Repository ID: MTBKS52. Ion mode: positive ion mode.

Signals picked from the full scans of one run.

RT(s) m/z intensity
544 158.002 3.5e1
544 156.977 3.1e1
544 369.154 9.1e0
544 141.964 6.7e1
544 142.973 1.0e1
545 795.330 4.7e1
545 113.968 4.4e1
545 126.970 8.1e0
546 790.339 1.1e1
547 110.516 9.1e0
549 110.018 6.2e1
549 171.994 3.3e1
549 143.980 1.8e1
549 143.952 1.7e1
550 404.214 4.6e1
551 795.354 3.2e1
551 101.069 1.6e1
551 284.925 9.8e0
552 467.225 4.9e1
552 145.930 1.1e1
553 141.964 7.6e1
553 114.969 1.0e1
553 154.991 2.8e1
554 100.011 9.1e0
554 109.022 6.1e0
555 129.044 1.0e1
555 128.968 3.1e1
555 139.988 2.6e1
555 111.977 1.0e1
556 172.986 2.3e1
556 223.984 1.6e1
556 114.999 4.1e0
557 102.033 1.4e1
557 130.009 1.2e1
558 185.976 1.2e1
558 100.514 2.7e1
561 111.521 3.4e1
561 113.970 3.9e1
562 112.953 1.3e1
562 101.012 4.8e0
